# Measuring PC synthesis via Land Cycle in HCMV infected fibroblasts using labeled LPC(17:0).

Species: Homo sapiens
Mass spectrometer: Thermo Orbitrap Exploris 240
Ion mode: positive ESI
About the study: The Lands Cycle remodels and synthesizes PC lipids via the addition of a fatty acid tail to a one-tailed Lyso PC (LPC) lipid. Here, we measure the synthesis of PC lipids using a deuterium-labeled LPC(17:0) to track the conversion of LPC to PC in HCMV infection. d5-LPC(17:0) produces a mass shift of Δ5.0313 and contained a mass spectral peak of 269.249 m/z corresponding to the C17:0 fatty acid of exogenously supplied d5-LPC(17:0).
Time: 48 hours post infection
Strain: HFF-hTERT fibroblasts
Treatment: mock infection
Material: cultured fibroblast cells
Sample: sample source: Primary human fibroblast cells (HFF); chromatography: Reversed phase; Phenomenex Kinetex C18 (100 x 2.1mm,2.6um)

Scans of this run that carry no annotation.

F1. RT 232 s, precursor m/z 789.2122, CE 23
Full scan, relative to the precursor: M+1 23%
# peak_mz,RA
87.937,24
158.061,21
179.046,26
193.050,153
194.053,131
195.054,37
771.183,104
772.185,999

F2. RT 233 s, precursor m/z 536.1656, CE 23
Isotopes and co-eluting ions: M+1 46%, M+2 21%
# peak_mz,RA
57.037,228
80.942,220
87.922,213
131.156,218
161.026,225
281.051,257
299.062,999
370.972,226
415.036,478
447.799,234

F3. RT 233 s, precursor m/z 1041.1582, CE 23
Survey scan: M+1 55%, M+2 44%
# peak_mz,RA
131.007,25
426.685,25
600.116,24
659.659,26
791.159,112
792.166,34
848.508,23
983.200,999
984.207,62
1026.086,31

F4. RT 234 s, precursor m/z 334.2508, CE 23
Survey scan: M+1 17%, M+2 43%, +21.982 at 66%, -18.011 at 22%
# peak_mz,RA
56.910,999
120.162,905
146.066,829
204.027,922
229.117,787
302.098,802

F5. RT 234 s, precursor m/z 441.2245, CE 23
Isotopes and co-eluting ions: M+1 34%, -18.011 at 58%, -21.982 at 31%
# peak_mz,RA
80.112,40
86.019,46
102.981,48
113.014,39
162.140,39
290.327,43
329.183,44
348.412,43
366.323,45
441.225,999

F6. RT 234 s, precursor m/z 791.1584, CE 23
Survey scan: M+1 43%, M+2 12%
# peak_mz,RA
791.157,999

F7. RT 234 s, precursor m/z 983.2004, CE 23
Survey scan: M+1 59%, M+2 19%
# peak_mz,RA
983.200,999

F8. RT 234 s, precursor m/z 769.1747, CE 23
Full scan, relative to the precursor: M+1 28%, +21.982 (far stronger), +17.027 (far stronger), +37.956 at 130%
# peak_mz,RA
149.023,34
193.049,911
385.092,34
769.176,999

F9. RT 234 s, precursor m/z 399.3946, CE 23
# peak_mz,RA
114.124,409
199.073,890
272.141,393
299.161,999

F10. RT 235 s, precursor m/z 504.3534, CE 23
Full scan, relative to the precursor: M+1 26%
# peak_mz,RA
59.972,508
163.196,595
299.061,999
409.285,573
416.037,704
493.842,550

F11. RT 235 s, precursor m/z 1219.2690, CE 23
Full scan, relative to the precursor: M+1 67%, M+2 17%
# peak_mz,RA
599.117,17
630.167,15
791.158,98
792.162,38
793.164,19
926.853,18
983.203,36
984.208,22
1202.304,18
1219.268,999

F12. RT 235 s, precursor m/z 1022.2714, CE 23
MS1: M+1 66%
# peak_mz,RA
193.050,102
385.092,114
429.118,128
791.161,44
792.163,27
961.218,20
1005.244,999
1006.245,41

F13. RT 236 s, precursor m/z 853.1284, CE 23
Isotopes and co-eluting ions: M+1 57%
# peak_mz,RA
157.987,37
279.281,39
293.872,41
350.057,42
476.895,40
781.111,77
793.173,46
825.136,104
830.962,40
853.129,999

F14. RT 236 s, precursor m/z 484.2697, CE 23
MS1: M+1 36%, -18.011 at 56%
# peak_mz,RA
64.034,294
106.049,282
117.051,304
117.131,270
130.834,289
243.945,306
296.258,340
300.276,313
484.276,999

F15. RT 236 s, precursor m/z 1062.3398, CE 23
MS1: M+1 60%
# peak_mz,RA
371.388,266
575.733,255
791.157,999
792.163,559
926.835,293
983.205,350

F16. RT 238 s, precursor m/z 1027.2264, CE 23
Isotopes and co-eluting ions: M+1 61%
# peak_mz,RA
207.765,30
431.251,28
522.539,29
594.862,28
594.921,29
733.308,37
791.157,123
792.159,32
983.200,47
1027.226,999

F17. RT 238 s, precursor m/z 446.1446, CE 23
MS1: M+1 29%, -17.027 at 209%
# peak_mz,RA
137.103,901
279.138,999
324.097,953
342.922,932
427.862,889

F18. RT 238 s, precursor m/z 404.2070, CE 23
# peak_mz,RA
50.684,938
64.367,877
88.746,964
108.638,999
123.415,802
124.170,854
135.640,816
216.414,840
272.029,898
356.389,799

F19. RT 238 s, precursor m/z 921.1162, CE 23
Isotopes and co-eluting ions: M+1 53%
# peak_mz,RA
176.124,42
183.235,47
192.866,52
213.807,55
424.190,50
464.032,70
628.697,56
791.157,999
791.243,83
853.130,127

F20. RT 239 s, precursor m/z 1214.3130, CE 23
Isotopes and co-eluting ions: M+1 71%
# peak_mz,RA
193.049,113
385.092,101
429.118,61
577.133,94
621.159,110
791.160,71
1153.258,34
1197.286,999
1198.286,104

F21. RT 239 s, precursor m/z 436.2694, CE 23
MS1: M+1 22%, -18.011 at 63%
# peak_mz,RA
52.169,971
54.716,879
61.928,987
67.830,836
72.678,932
76.951,877
176.457,850
202.327,950
216.371,879
251.547,999

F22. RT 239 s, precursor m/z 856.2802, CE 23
# peak_mz,RA
99.923,783
182.845,865
409.113,865
440.269,999
455.480,799
458.853,898
608.139,963
687.069,841
846.893,885

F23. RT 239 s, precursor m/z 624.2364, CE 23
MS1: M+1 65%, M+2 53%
# peak_mz,RA
106.119,775
135.148,962
184.074,918
221.084,856
265.106,830
276.336,890
369.122,999
388.740,845
404.373,818
505.207,874

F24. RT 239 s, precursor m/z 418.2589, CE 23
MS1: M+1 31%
# peak_mz,RA
52.717,792
54.208,843
70.250,819
71.858,864
86.698,884
99.352,824
102.330,803
167.090,999
253.396,835
368.619,895

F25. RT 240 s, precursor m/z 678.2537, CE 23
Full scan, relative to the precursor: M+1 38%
# peak_mz,RA
89.060,519
133.086,999
202.066,808
206.229,623
241.044,544
271.834,520
326.402,506
359.844,508

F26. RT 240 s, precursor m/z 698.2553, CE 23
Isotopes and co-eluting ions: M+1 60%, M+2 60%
# peak_mz,RA
80.948,595
221.085,581
232.844,480
239.094,814
295.103,703
303.164,471
308.087,602
369.122,999
391.727,488
667.316,525

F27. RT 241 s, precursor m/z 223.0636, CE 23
# peak_mz,RA
59.296,101
60.228,90
72.538,116
99.838,108
137.306,110
168.456,95
223.064,999

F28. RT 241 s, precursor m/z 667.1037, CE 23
# peak_mz,RA
164.072,377
414.652,382
506.757,371
599.116,999

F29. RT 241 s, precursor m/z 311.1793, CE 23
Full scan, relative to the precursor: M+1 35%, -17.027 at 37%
# peak_mz,RA
57.019,999
71.049,954
102.016,981
209.060,861

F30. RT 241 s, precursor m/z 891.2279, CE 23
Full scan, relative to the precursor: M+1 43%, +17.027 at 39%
# peak_mz,RA
193.050,999
232.194,378
240.001,374
353.927,447
432.244,491
472.518,383
791.155,533
803.377,461

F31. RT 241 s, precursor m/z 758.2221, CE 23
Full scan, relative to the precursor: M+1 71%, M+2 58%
# peak_mz,RA
149.045,128
221.085,108
239.095,184
281.051,295
299.062,999
355.070,388
359.028,384
415.036,365
429.089,561
503.107,401

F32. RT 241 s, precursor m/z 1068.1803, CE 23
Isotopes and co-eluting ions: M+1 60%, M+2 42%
# peak_mz,RA
122.104,32
128.018,33
149.883,41
395.122,36
470.172,30
486.995,32
791.156,156
792.163,70
983.200,999
984.211,68

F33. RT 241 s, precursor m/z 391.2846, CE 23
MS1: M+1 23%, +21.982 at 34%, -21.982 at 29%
# peak_mz,RA
83.101,733
124.079,745
144.168,929
160.091,763
174.091,759
293.915,999
351.794,795

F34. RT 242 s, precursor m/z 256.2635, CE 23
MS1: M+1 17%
# peak_mz,RA
256.263,999

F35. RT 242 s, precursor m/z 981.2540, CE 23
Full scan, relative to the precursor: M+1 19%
# peak_mz,RA
193.049,89
194.054,48
195.056,24
385.093,76
386.097,64
387.098,67
791.159,77
793.167,24
963.227,77
964.227,999

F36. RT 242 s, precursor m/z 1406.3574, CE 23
# peak_mz,RA
193.050,113
315.728,71
385.092,92
577.136,73
791.158,536
792.158,131
983.198,226
984.207,86
1389.323,83
1390.333,999

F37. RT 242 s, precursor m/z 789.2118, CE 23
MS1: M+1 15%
# peak_mz,RA
180.023,21
193.050,162
194.053,105
195.055,61
767.410,20
771.180,125
772.185,999

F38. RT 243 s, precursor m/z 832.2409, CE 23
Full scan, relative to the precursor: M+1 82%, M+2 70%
# peak_mz,RA
221.084,84
239.095,102
281.051,153
299.061,314
355.070,999
415.037,116
429.090,155
503.109,94
594.758,72
815.208,234

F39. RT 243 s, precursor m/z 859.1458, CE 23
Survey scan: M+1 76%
# peak_mz,RA
132.972,90
153.897,93
224.925,93
315.293,88
567.173,97
599.118,89
681.221,88
739.030,94
791.157,999
792.166,96

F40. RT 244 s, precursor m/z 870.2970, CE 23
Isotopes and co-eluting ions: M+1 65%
# peak_mz,RA
102.128,999
251.805,46
311.914,46
408.653,47
680.378,55
739.497,58
790.234,53
791.538,48

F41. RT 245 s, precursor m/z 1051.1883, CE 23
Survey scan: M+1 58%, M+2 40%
# peak_mz,RA
124.941,41
298.314,42
791.160,244
792.160,97
983.200,999
983.322,58
984.203,70

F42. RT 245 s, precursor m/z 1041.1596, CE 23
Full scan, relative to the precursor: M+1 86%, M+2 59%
# peak_mz,RA
185.048,24
517.768,22
791.158,110
792.169,23
856.847,22
983.200,999
984.209,69
999.200,24

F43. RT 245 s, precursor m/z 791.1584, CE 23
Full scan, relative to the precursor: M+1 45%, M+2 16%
# peak_mz,RA
791.157,999

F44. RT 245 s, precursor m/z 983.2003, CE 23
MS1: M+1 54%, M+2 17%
# peak_mz,RA
983.200,999

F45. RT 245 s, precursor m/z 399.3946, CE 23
# peak_mz,RA
69.908,746
96.888,774
135.037,799
137.093,761
195.790,834
299.162,815
319.017,850
381.313,999

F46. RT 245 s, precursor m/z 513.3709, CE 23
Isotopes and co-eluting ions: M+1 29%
# peak_mz,RA
54.815,48
148.320,49
162.357,53
184.073,999
221.513,54
230.561,46
290.243,50
513.373,164

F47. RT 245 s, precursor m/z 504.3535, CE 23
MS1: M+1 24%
# peak_mz,RA
62.560,761
63.665,780
65.320,820
73.748,710
77.526,721
94.630,823
96.561,729
158.151,792
357.022,770
416.036,999

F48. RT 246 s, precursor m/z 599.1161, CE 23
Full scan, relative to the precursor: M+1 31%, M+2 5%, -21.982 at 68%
# peak_mz,RA
67.020,6
81.015,7
124.982,7
125.870,6
150.109,7
152.056,7
184.074,9
266.123,7
291.931,8
599.115,999

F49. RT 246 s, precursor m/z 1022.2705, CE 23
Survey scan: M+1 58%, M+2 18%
# peak_mz,RA
168.036,29
193.049,124
260.821,26
385.092,124
429.117,121
546.818,27
791.156,74
961.219,67
1005.245,999
1006.246,54

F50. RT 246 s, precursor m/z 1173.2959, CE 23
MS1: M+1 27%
# peak_mz,RA
193.050,157
385.092,93
386.095,137
578.135,96
791.159,251
792.164,138
983.201,159
1155.269,129
1156.266,999
1156.420,78

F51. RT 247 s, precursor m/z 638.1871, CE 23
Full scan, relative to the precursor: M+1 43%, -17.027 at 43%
# peak_mz,RA
184.073,737
216.834,595
255.756,751
259.275,711
399.291,738
621.163,999

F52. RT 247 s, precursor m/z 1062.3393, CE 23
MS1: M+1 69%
# peak_mz,RA
248.962,370
327.157,382
540.883,523
599.119,410
791.160,999
792.162,513
922.974,484
983.204,845

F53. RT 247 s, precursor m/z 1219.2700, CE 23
# peak_mz,RA
336.386,16
483.961,17
558.702,15
696.230,15
791.157,66
792.159,21
934.226,15
983.202,58
984.209,21
1219.268,999

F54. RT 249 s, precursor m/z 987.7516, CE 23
# peak_mz,RA
193.050,999
237.076,432
385.093,443
429.120,215
577.135,484
769.179,261
791.153,327
813.204,214
961.218,191
983.206,401

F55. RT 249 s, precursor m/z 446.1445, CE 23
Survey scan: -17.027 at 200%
# peak_mz,RA
50.569,768
78.604,999
89.780,805
90.759,972
91.236,903
91.467,773
136.360,871
161.076,857
305.865,973
320.176,981

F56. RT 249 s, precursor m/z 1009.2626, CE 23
# peak_mz,RA
193.050,999
237.076,902
385.092,563
429.118,483
577.134,589
621.161,648
769.178,565
791.160,528
813.207,378
984.202,497

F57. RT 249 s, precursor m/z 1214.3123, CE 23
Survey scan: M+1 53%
# peak_mz,RA
193.049,97
385.092,110
429.118,56
577.135,84
621.159,110
791.160,48
983.196,73
1153.259,45
1197.286,999
1198.291,82

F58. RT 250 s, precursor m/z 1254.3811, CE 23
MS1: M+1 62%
# peak_mz,RA
174.894,257
348.727,257
567.656,255
791.159,799
792.162,636
983.202,999
984.205,915
985.210,323
1175.249,392
1176.255,396

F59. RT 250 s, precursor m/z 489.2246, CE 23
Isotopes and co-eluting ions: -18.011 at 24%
# peak_mz,RA
55.992,45
103.876,45
103.965,50
489.225,999

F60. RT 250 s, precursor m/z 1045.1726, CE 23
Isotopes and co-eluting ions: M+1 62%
# peak_mz,RA
255.033,41
265.071,136
791.156,85
973.152,60
983.203,68
984.205,45
985.212,125
988.350,45
1017.180,146
1045.171,999

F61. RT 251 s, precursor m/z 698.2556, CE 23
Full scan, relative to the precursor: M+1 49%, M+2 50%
# peak_mz,RA
101.036,689
123.912,788
202.066,999
221.084,936
242.758,663
295.104,998
369.123,929
556.258,659
653.895,770

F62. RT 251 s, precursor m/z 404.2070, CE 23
# peak_mz,RA
86.000,756
102.040,811
172.869,873
237.113,999
248.071,735

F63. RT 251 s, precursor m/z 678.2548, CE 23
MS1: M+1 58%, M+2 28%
# peak_mz,RA
80.966,802
106.037,865
118.894,846
129.151,895
195.788,816
346.326,868
391.789,866
464.484,939
522.297,830
587.555,999

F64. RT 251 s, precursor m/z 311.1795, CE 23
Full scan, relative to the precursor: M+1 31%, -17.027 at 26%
# peak_mz,RA
55.908,850
75.892,858
149.908,875
226.997,999

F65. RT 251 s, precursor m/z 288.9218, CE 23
# peak_mz,RA
90.977,739
130.047,475
220.935,999

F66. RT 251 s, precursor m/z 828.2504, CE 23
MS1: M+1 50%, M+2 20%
# peak_mz,RA
193.050,130
232.126,61
257.797,53
330.304,54
374.907,51
800.045,52
809.654,52
811.223,999
811.311,69
812.228,58

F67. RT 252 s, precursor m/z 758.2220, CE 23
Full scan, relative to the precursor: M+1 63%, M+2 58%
# peak_mz,RA
149.045,120
221.085,114
239.096,193
281.051,230
299.062,999
355.070,383
359.029,314
415.037,364
429.089,664
503.108,477

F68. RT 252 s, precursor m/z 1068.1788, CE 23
# peak_mz,RA
132.945,23
229.931,22
315.159,23
318.115,23
460.375,20
507.308,23
630.689,21
791.160,41
983.200,999
984.207,81

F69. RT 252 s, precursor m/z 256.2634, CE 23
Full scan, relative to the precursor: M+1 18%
# peak_mz,RA
256.263,999

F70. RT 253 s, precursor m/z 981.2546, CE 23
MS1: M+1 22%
# peak_mz,RA
193.050,87
194.053,38
385.092,91
386.095,126
387.099,78
388.100,27
963.226,65
964.228,999
965.230,26

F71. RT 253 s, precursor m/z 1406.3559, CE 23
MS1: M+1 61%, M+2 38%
# peak_mz,RA
193.049,143
385.091,105
429.118,55
577.133,82
621.159,90
769.173,66
813.200,96
983.197,87
1389.328,999
1390.331,133

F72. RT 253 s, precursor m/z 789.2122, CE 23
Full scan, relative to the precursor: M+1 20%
# peak_mz,RA
168.944,53
193.050,199
194.053,100
242.079,57
309.282,68
400.894,52
692.154,67
771.179,126
771.539,59
772.185,999

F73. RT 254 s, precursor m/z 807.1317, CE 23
# peak_mz,RA
153.955,803
349.884,714
398.144,963
516.937,819
708.121,999

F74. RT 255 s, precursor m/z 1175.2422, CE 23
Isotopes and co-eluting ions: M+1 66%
# peak_mz,RA
1175.242,999

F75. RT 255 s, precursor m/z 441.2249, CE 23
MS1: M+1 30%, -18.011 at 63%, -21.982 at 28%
# peak_mz,RA
362.766,27
441.225,999

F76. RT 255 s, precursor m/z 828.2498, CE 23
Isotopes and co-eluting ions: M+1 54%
# peak_mz,RA
149.023,33
193.049,90
223.134,34
235.097,36
254.934,39
687.674,37
811.222,76
812.227,999
812.324,49
813.207,68

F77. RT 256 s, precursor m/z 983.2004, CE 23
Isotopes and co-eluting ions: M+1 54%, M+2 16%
# peak_mz,RA
983.200,999

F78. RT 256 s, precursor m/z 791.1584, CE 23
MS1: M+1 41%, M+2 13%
# peak_mz,RA
791.158,999

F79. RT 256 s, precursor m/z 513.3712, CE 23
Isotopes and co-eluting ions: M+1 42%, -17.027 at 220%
# peak_mz,RA
64.030,27
104.107,32
184.073,999
333.933,24
470.238,26
513.372,209

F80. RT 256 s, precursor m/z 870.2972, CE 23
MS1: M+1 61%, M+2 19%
# peak_mz,RA
102.128,999
107.140,117
120.044,100
143.813,132
506.147,124
867.780,146

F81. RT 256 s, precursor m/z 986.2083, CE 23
# peak_mz,RA
206.149,10
315.194,9
315.849,10
640.317,10
762.637,10
956.655,13
983.199,13
986.209,999

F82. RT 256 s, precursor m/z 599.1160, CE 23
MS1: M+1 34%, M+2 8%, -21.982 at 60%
# peak_mz,RA
135.141,8
184.073,12
599.116,999

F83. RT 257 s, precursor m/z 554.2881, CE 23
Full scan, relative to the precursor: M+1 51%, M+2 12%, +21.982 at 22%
# peak_mz,RA
100.061,67
190.777,76
191.864,65
195.135,73
212.246,75
250.308,64
252.972,65
413.268,999
457.837,75

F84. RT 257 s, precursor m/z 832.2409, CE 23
# peak_mz,RA
157.136,160
208.879,158
221.084,172
281.051,165
299.061,349
348.147,184
355.070,999
356.070,892
429.088,225
492.357,182

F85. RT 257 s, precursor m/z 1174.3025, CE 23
# peak_mz,RA
193.050,94
194.053,75
385.092,94
386.097,106
578.138,85
579.138,95
580.143,108
983.200,104
1156.267,200
1157.272,999

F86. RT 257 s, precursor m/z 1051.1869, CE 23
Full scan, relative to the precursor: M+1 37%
# peak_mz,RA
246.104,39
599.119,45
618.458,37
983.199,999
983.321,65
984.200,84

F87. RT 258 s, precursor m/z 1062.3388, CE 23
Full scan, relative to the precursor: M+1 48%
# peak_mz,RA
422.374,452
426.658,510
456.446,506
518.260,480
644.172,428
967.164,462
983.197,999
993.233,484

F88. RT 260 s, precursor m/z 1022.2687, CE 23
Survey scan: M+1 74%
# peak_mz,RA
193.050,105
277.965,40
385.093,169
410.440,38
427.290,39
429.118,91
961.219,56
983.196,67
1005.246,999
1006.251,54

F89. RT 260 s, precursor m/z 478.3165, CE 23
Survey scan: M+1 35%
# peak_mz,RA
55.928,958
78.988,826
243.018,878
367.301,999
444.056,729

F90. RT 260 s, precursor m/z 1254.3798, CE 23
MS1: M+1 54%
# peak_mz,RA
210.843,250
324.353,288
428.523,256
983.202,999
984.202,478
1029.445,280
1175.240,909
1176.250,563

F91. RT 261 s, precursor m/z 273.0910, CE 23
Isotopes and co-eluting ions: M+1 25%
# peak_mz,RA
273.091,999
273.186,20
273.221,15

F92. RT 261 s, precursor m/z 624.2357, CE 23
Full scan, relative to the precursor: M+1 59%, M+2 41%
# peak_mz,RA
165.139,179
184.073,999
221.085,183
239.094,223
295.104,209
346.027,202
369.122,247
450.533,191
544.561,200

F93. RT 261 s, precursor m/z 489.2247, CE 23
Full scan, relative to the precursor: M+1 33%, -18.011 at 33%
# peak_mz,RA
156.831,31
203.071,32
446.235,53
453.701,34
484.567,36
489.225,999

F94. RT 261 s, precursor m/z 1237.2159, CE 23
# peak_mz,RA
265.070,226
457.114,141
599.116,62
983.205,190
984.203,115
1175.245,133
1176.247,100
1177.256,176
1209.220,79
1237.213,999

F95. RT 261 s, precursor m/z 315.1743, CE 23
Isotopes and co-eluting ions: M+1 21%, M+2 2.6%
# peak_mz,RA
52.935,874
102.114,917
128.094,905
177.180,842
228.842,999

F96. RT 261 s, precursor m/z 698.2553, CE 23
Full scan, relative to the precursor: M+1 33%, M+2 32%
# peak_mz,RA
121.959,360
131.968,389
162.834,390
221.084,671
239.096,999
295.103,455
299.061,418
369.122,681
611.949,389
681.194,725

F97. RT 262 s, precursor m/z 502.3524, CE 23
# peak_mz,RA
149.023,478
203.179,144
219.247,137
245.226,154
263.237,169
281.052,155
287.255,134
299.062,250
361.274,999
415.037,190

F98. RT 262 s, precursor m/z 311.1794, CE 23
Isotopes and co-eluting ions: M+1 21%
# peak_mz,RA
69.299,476
73.341,449
76.614,502
105.070,983
131.625,507
191.460,474
261.274,468
311.181,999

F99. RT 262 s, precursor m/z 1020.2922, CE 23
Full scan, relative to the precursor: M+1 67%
# peak_mz,RA
193.050,196
285.763,68
385.093,179
540.254,70
561.487,81
705.203,69
738.333,75
791.162,75
983.200,99
1003.264,999

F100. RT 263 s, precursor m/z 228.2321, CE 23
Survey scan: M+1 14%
# peak_mz,RA
228.232,999
